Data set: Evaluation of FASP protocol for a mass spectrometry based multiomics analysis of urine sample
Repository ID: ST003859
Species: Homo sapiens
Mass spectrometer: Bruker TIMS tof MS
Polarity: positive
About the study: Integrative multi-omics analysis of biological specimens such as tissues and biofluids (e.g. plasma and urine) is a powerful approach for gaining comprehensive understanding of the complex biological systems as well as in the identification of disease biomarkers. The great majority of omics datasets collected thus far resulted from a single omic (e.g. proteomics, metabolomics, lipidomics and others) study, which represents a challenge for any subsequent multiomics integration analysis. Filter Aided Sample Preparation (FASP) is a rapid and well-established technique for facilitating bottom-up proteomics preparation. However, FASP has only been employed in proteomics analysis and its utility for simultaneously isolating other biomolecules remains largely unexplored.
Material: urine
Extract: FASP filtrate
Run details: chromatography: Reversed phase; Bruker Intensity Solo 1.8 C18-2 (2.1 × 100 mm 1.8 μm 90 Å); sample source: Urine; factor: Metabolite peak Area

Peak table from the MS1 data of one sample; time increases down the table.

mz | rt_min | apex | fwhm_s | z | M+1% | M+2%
615.027 | 2.35 | 2.4e3 | 7 | 1 | 25 | -
245.092 | 2.36 | 5.7e3 | 10 | 1 | 22 | -
438.973 | 2.36 | 3.5e3 | 8 | 1 | 19 | -
158.043 | 2.36 | 2.3e3 | 5 | - | - | -
437.967 | 2.37 | 5.9e3 | 15 | - | - | -
345.136 | 2.37 | 2.8e3 | 12 | - | - | -
423.003 | 2.37 | 2.2e3 | 8 | 1 | 26 | -
393.977 | 2.38 | 5.6e3 | 10 | - | - | -
313.060 | 2.38 | 3.4e3 | 8 | - | - | -
227.136 | 2.39 | 5.1e3 | 12 | - | - | -
147.074 | 2.39 | 3.6e3 | 10 | - | - | -
162.074 | 2.40 | 2.5e3 | 9 | - | - | -
230.183 | 2.41 | 7.6e3 | 10 | - | - | -
232.145 | 2.41 | 4.1e3 | 11 | - | - | -
318.125 | 2.41 | 3.5e3 | 12 | - | - | -
302.094 | 2.41 | 3.2e3 | 12 | 1 | 24 | -
84.080 | 2.41 | 2.5e3 | 13 | - | - | -
259.125 | 2.41 | 2.1e3 | 8 | - | - | -
116.069 | 2.44 | 3.8e3 | 11 | - | - | -
248.146 | 2.45 | 2.7e3 | 12 | - | - | -
203.119 | 2.47 | 3.8e3 | 23 | - | - | -
170.054 | 2.47 | 3.3e3 | 12 | - | - | -
182.127 | 2.47 | 1.8e3 | 7 | - | - | -
344.130 | 2.47 | 1.8e3 | 7 | - | - | -
223.017 | 2.48 | 7.3e3 | 19 | 1 | 11 | 10
196.094 | 2.50 | 2.2e3 | 13 | - | - | -
317.076 | 2.51 | 2.9e3 | 18 | - | - | -
344.086 | 2.51 | 2.2e3 | 14 | - | - | -
160.106 | 2.54 | 2.5e3 | 13 | - | - | -
195.023 | 2.55 | 2.4e3 | 8 | - | - | -
273.141 | 2.55 | 2.4e3 | 20 | - | - | -
112.038 | 2.58 | 2.3e3 | 19 | - | - | -
230.110 | 2.59 | 4.7e3 | 16 | 1 | 15 | -
184.105 | 2.60 | 3.5e3 | 12 | - | - | -
288.067 | 2.60 | 2.3e3 | 25 | - | - | -
127.059 | 2.60 | 2.2e3 | 17 | - | - | -
233.110 | 2.61 | 1.8e3 | 12 | - | - | -
302.081 | 2.61 | 3.0e3 | 18 | 1 | 18 | -
211.141 | 2.61 | 1.8e3 | 26 | - | - | -
114.053 | 2.64 | 2.1e3 | 15 | - | - | -
